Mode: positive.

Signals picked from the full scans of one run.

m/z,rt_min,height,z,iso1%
479.110,5.15,5.1e1,-,-
139.985,5.20,4.7e1,-,-
141.956,5.22,5.7e1,-,-
517.163,5.31,7.3e1,-,-
141.958,5.31,6.5e1,-,-
520.022,5.32,6.3e2,-,-
222.096,5.32,3.2e2,-,-
384.146,5.32,2.0e2,-,-
204.085,5.32,1.2e2,-,-
124.111,5.32,7.6e1,-,-
442.061,5.32,7.2e1,-,-
536.014,5.34,4.7e1,-,-
400.141,5.34,3.8e1,-,-
111.017,5.39,9.3e1,-,-
142.986,5.41,3.4e1,-,-
595.183,5.48,1.1e2,-,-
325.104,5.48,8.8e1,-,-
679.196,5.49,2.6e2,1,46
709.206,5.49,1.4e2,-,-
177.054,5.49,3.9e1,-,-
355.114,5.49,3.4e1,-,-
111.018,5.51,6.1e1,-,-
524.169,5.53,6.8e2,1,26
141.960,5.54,6.8e1,-,-
186.964,5.56,6.6e1,-,-
140.991,5.59,6.6e1,-,-
111.017,5.61,1.4e2,-,-
112.015,5.61,6.1e1,-,-
125.964,5.65,4.2e1,-,-
128.952,5.66,3.3e1,-,-
193.050,5.68,4.8e1,-,-
154.965,5.68,4.7e1,-,-
140.952,5.75,6.7e1,-,-
130.967,5.75,3.4e1,-,-
191.108,5.76,3.8e1,-,-
524.172,5.78,1.3e2,-,-
252.106,5.78,6.6e1,-,-
141.957,5.83,6.7e1,-,-
184.984,5.88,7.6e1,-,-
140.988,5.88,6.7e1,-,-
143.958,5.97,1.7e2,1,10
139.987,5.97,5.6e1,-,-
186.956,5.99,8.5e1,-,-
137.963,5.99,6.4e1,-,-
187.924,5.99,3.4e1,-,-
236.108,6.05,2.0e3,1,14
534.036,6.05,1.7e3,1,22
398.159,6.05,1.5e3,1,23
454.080,6.05,4.2e2,1,23
138.126,6.05,3.9e2,1,10
451.073,6.05,3.9e2,1,31
218.101,6.05,3.4e2,-,-
876.275,6.05,2.7e2,1,75
538.030,6.05,2.6e2,1,26
532.036,6.05,2.1e2,1,27
689.183,6.05,1.5e2,-,-
955.235,6.05,1.5e2,-,-
769.142,6.05,1.4e2,-,-
478.118,6.05,1.2e2,-,-
292.031,6.05,1.2e2,-,-
689.922,6.05,1.1e2,1,39
371.986,6.05,1.1e2,-,-
252.106,6.05,1.1e2,-,-
414.152,6.05,1.0e2,1,33
186.129,6.05,9.6e1,-,-
573.038,6.05,9.1e1,-,-
933.195,6.05,8.1e1,-,-
373.980,6.05,7.4e1,-,-
1028.176,6.05,7.2e1,-,-
458.079,6.05,5.9e1,-,-
1548.179,6.05,5.0e1,-,-
121.101,6.05,4.5e1,-,-
685.924,6.05,4.0e1,-,-
891.275,6.05,3.9e1,1,57
202.123,6.07,1.2e2,-,-
449.073,6.07,4.3e1,-,-
145.049,6.07,3.9e1,-,-
905.015,6.07,3.9e1,-,-
234.097,6.10,6.4e1,-,-
550.032,6.10,5.8e1,-,-
112.015,6.12,3.9e1,-,-
125.966,6.12,3.5e1,-,-
111.017,6.14,1.1e2,-,-
160.075,6.16,8.6e1,-,-
336.104,6.17,2.0e2,-,-
601.187,6.21,8.2e1,-,-
415.584,6.21,4.3e1,-,-
142.990,6.21,3.6e1,-,-
125.962,6.21,3.5e1,-,-
680.147,6.21,3.4e1,-,-
517.164,6.22,1.3e3,1,29
535.174,6.22,1.1e3,1,32
808.296,6.22,9.9e2,1,45
893.193,6.22,2.3e2,1,46
822.312,6.22,2.3e2,1,38
813.251,6.22,2.3e2,-,-
487.154,6.22,1.7e2,-,-
819.218,6.22,1.7e2,2,87
526.133,6.22,1.4e2,-,-
339.097,6.22,1.3e2,-,-
845.184,6.22,9.1e1,-,-
878.337,6.22,8.8e1,1,56
355.112,6.22,8.1e1,1,22
790.262,6.22,7.6e1,1,72
797.273,6.22,7.2e1,-,-
678.139,6.22,6.8e1,-,-
477.064,6.22,6.6e1,-,-
648.109,6.22,5.6e1,-,-
400.083,6.22,5.5e1,-,-
677.124,6.22,5.5e1,-,-
425.091,6.22,5.0e1,-,-
571.179,6.22,4.5e1,-,-
664.113,6.22,4.4e1,-,-
897.186,6.22,4.3e1,-,-
424.093,6.24,1.0e2,-,-
475.067,6.24,9.6e1,-,-
326.055,6.24,7.9e1,-,-
773.263,6.24,7.8e1,1,47
847.182,6.24,7.6e1,-,-
416.085,6.24,6.2e1,-,-
179.067,6.24,4.7e1,-,-
473.066,6.24,4.1e1,-,-
313.018,6.24,3.8e1,-,-
177.052,6.24,3.7e1,-,-
848.202,6.24,3.4e1,-,-
111.017,6.26,1.1e2,-,-
114.964,6.29,3.3e1,-,-
186.982,6.33,3.5e1,-,-
141.961,6.34,7.0e1,-,-
140.994,6.34,6.1e1,-,-
112.016,6.34,3.9e1,-,-
184.984,6.36,7.0e1,-,-
117.959,6.38,1.2e2,-,-
808.295,6.45,1.9e2,1,40
893.195,6.45,6.4e1,1,53
415.089,6.45,3.3e1,-,-
535.176,6.46,3.9e2,1,28
814.238,6.46,3.7e1,-,-
475.070,6.48,7.4e1,-,-
844.172,6.48,3.5e1,-,-
505.161,6.48,3.4e1,-,-
187.924,6.50,3.4e1,-,-
140.951,6.51,7.6e1,-,-
449.087,6.56,3.5e1,-,-
517.164,6.58,2.2e2,1,23
487.150,6.60,4.2e1,1,39
112.016,6.67,5.7e1,-,-
111.017,6.72,1.4e2,-,-
141.958,6.72,7.4e1,-,-
115.963,6.79,2.7e2,-,-
187.921,6.84,3.5e1,-,-
112.014,6.97,4.2e1,-,-
182.961,7.07,3.6e1,-,-
140.993,7.11,7.3e1,-,-
143.958,7.13,1.7e2,-,-
111.017,7.14,1.3e2,-,-
184.984,7.14,7.6e1,-,-
112.015,7.14,4.9e1,-,-
137.963,7.16,6.6e1,-,-
187.925,7.16,3.9e1,-,-
158.960,7.21,1.3e2,-,-
140.990,7.26,6.9e1,-,-
114.962,7.28,3.3e1,-,-
133.974,7.35,5.9e1,-,-
154.968,7.40,3.5e1,-,-
140.950,7.41,5.8e1,-,-
182.962,7.43,3.6e1,-,-
138.978,7.45,9.1e1,-,-
145.953,7.48,9.0e1,-,-
184.924,7.48,3.3e1,-,-
184.984,7.50,8.0e1,-,-
130.966,7.50,3.4e1,-,-
125.965,7.52,4.3e1,-,-
112.958,7.52,3.9e1,-,-
141.958,7.55,8.7e1,-,-
140.952,7.57,6.8e1,-,-
111.017,7.64,9.1e1,-,-
114.965,7.65,3.5e1,-,-
187.924,7.79,4.1e1,-,-
114.965,7.87,3.7e1,-,-
185.922,7.87,3.3e1,-,-
101.008,7.89,6.3e1,-,-
154.966,7.89,4.0e1,-,-
135.970,7.89,3.8e1,-,-
145.955,7.94,7.3e1,-,-
140.993,7.99,6.3e1,-,-
111.017,8.01,1.4e2,-,-
112.015,8.01,5.3e1,-,-
243.884,8.01,3.3e1,-,-
184.922,8.15,3.3e1,-,-
112.015,8.16,5.6e1,-,-
187.925,8.16,4.2e1,-,-
112.015,8.42,5.7e1,-,-
186.956,8.45,4.8e1,-,-
111.017,8.57,1.5e2,-,-
100.959,8.62,3.3e1,-,-
187.922,8.71,3.5e1,-,-
112.014,8.72,5.3e1,-,-
140.996,8.76,4.1e1,-,-
114.964,8.79,3.4e1,-,-
125.963,8.81,3.5e1,-,-
140.950,8.88,5.0e1,-,-
187.925,8.91,4.5e1,-,-
111.017,8.93,1.8e2,-,-
112.015,8.93,7.5e1,-,-
111.516,8.93,3.3e1,-,-
140.989,8.98,7.1e1,-,-
186.965,8.98,6.4e1,-,-
154.966,8.98,3.4e1,-,-
389.183,9.08,4.7e1,-,-
419.216,9.08,4.5e1,1,27
182.963,9.17,3.3e1,-,-
187.920,9.18,3.8e1,-,-
467.225,9.18,3.5e1,-,-
121.064,9.20,1.6e2,-,-
404.203,9.20,1.2e2,-,-
323.037,9.20,7.5e1,-,-
491.098,9.20,5.5e1,-,-
488.263,9.20,5.4e1,-,-
432.228,9.20,4.4e1,1,28
369.163,9.20,3.2e1,-,-
387.174,9.22,1.0e3,1,28
418.217,9.22,2.0e2,1,23
474.242,9.22,1.5e2,1,39
466.215,9.22,1.2e2,1,32
489.100,9.22,1.1e2,-,-
404.199,9.22,1.1e2,-,-
105.069,9.22,1.1e2,-,-
488.252,9.22,7.0e1,-,-
267.120,9.22,5.8e1,1,18
325.033,9.22,4.1e1,-,-
486.090,9.22,3.7e1,-,-
409.153,9.23,3.4e1,-,-
111.017,9.27,2.2e2,-,-
112.015,9.27,8.2e1,-,-
140.949,9.27,4.2e1,-,-
140.954,9.32,5.5e1,-,-
182.960,9.32,3.9e1,-,-
243.879,9.34,3.3e1,-,-
140.991,9.39,7.1e1,-,-
187.924,9.40,4.2e1,-,-
184.986,9.42,7.0e1,-,-
186.971,9.42,6.3e1,-,-
243.883,9.51,3.6e1,-,-
140.951,9.61,5.5e1,-,-
140.990,9.63,6.5e1,-,-
100.507,9.71,3.6e2,-,-
111.017,9.71,1.5e2,-,-
100.011,9.71,8.8e1,-,-
112.015,9.71,7.6e1,-,-
125.965,9.73,3.6e1,-,-
243.884,9.74,3.6e1,-,-
186.955,9.81,4.3e1,-,-
140.994,9.83,6.6e1,-,-
243.879,9.86,3.6e1,-,-
158.960,9.88,9.4e1,1,16
141.959,9.88,8.0e1,-,-
182.962,9.91,3.8e1,-,-
140.954,10.00,4.9e1,-,-
141.956,10.05,6.0e1,-,-
186.982,10.08,3.4e1,-,-
154.969,10.10,3.4e1,-,-
113.963,10.14,9.2e1,-,-
141.960,10.14,7.8e1,-,-
139.986,10.20,6.0e1,-,-
253.213,10.24,3.3e1,-,-
112.015,10.32,8.0e1,-,-
186.955,10.34,4.0e1,-,-
100.956,10.46,3.3e1,-,-
354.281,10.58,3.6e1,1,19
140.994,10.59,6.0e1,-,-
117.960,10.66,1.0e2,1,12
141.958,10.68,6.2e1,-,-
139.986,10.68,4.8e1,-,-
140.988,10.70,6.8e1,-,-
158.963,10.75,5.7e1,-,-
182.963,10.75,3.3e1,-,-
137.964,10.82,4.3e1,-,-
140.953,10.82,3.9e1,-,-
113.963,10.92,8.0e1,-,-
142.990,10.93,3.3e1,-,-
187.922,10.93,3.2e1,-,-
139.987,11.09,5.5e1,-,-
111.017,11.19,2.2e2,-,-
112.015,11.19,7.9e1,-,-
141.958,11.21,5.8e1,-,-
182.962,11.51,3.3e1,-,-
243.880,11.53,4.7e1,-,-
141.961,11.55,5.1e1,-,-
145.954,11.56,7.1e1,-,-
138.980,11.67,7.2e1,-,-
140.995,11.67,4.9e1,-,-
112.014,11.70,8.5e1,-,-
140.994,11.75,6.3e1,-,-
182.962,11.75,3.5e1,-,-
158.961,11.77,4.4e1,-,-
133.975,11.78,6.8e1,-,-
133.974,11.92,5.1e1,-,-
182.960,11.92,3.5e1,-,-
111.016,11.95,2.1e2,-,-
112.015,11.95,1.0e2,-,-
572.426,11.99,4.2e1,1,24
186.972,12.01,4.2e1,-,-
528.402,12.02,5.3e1,1,34
484.377,12.06,5.7e1,-,-
440.351,12.11,4.7e1,1,37
140.990,12.14,8.2e1,-,-
139.987,12.14,5.0e1,-,-
243.881,12.19,4.9e1,1,27
141.958,12.21,4.8e1,-,-
138.979,12.23,9.0e1,-,-
111.017,12.31,1.7e2,-,-
140.994,12.35,6.8e1,-,-
184.984,12.45,7.8e1,-,-
243.884,12.50,5.7e1,-,-
112.015,12.52,6.7e1,-,-
101.965,12.60,5.5e1,-,-
279.159,12.60,4.3e1,-,-
371.100,12.60,4.2e1,-,-
279.154,12.62,4.2e1,-,-
205.082,12.64,3.6e1,-,-
149.021,12.65,8.3e1,-,-
133.974,12.65,4.6e1,-,-
182.960,12.67,4.2e1,-,-
101.506,12.69,6.8e1,-,-
141.957,12.77,4.0e1,-,-
111.017,12.79,2.3e2,-,-
112.015,12.79,8.4e1,-,-
139.987,12.79,5.9e1,-,-
182.958,12.82,4.8e1,-,-
140.992,12.89,7.4e1,-,-
113.964,13.04,5.1e1,-,-
112.015,13.06,9.1e1,-,-
184.982,13.09,7.4e1,-,-
366.368,13.32,5.2e1,-,-
111.017,13.43,2.8e2,-,-
111.518,13.43,4.1e1,-,-
184.984,13.45,7.0e1,-,-
113.964,13.52,4.6e1,-,-
147.938,13.52,3.4e1,-,-
340.350,13.74,4.9e1,-,-
186.979,13.74,4.0e1,-,-
790.573,13.79,3.6e1,-,-
141.961,13.79,3.4e1,-,-
790.586,13.81,3.3e1,-,-
746.555,13.83,6.3e1,1,48
340.356,13.84,7.0e1,-,-
141.956,13.86,3.4e1,-,-
702.525,13.91,8.6e1,1,40
659.513,13.93,3.7e1,-,-
138.976,13.94,5.9e1,-,-
112.015,13.98,8.4e1,-,-
570.455,14.03,8.1e1,-,-
614.481,14.05,8.5e1,1,39
526.422,14.06,9.2e1,1,31
746.563,14.10,5.0e1,-,-
494.165,14.11,4.2e1,-,-
446.118,14.11,3.9e1,-,-
139.986,14.13,4.5e1,-,-
184.984,14.18,5.9e1,-,-
702.533,14.20,9.6e1,-,-
658.505,14.22,9.2e1,1,44
614.477,14.27,9.4e1,-,-
571.452,14.32,3.7e1,1,24
111.017,14.34,2.1e2,-,-
147.937,14.34,4.1e1,-,-
112.015,14.35,1.0e2,-,-
702.526,14.45,4.1e1,-,-
182.960,14.49,7.2e1,1,21
140.991,14.51,4.3e1,-,-
245.875,14.54,3.4e1,-,-
111.017,14.56,1.7e2,-,-
256.261,14.68,1.5e2,1,26
112.014,14.68,7.6e1,-,-
427.370,14.74,6.4e1,-,-
526.430,14.78,3.3e1,-,-
270.277,14.88,1.3e2,-,-
282.273,14.93,1.9e2,1,33
570.451,15.02,3.9e1,-,-
101.965,15.02,3.5e1,-,-
526.415,15.02,3.4e1,-,-
140.995,15.05,4.3e1,-,-
182.962,15.07,7.1e1,-,-
147.929,15.08,3.4e1,-,-
113.963,15.12,4.4e1,-,-
115.964,15.13,1.8e2,-,-
133.974,15.13,5.3e1,-,-
526.428,15.13,3.4e1,-,-
141.959,15.15,3.9e1,-,-
243.882,15.17,1.0e2,-,-
111.017,15.19,2.2e2,-,-
100.011,15.19,9.1e1,-,-
112.015,15.19,8.4e1,-,-
101.506,15.19,6.5e1,-,-
184.984,15.19,4.9e1,-,-
101.008,15.20,6.0e1,-,-
245.877,15.20,5.2e1,-,-
282.272,15.25,3.5e1,-,-
111.017,15.27,2.0e2,-,-
182.960,15.27,8.2e1,-,-
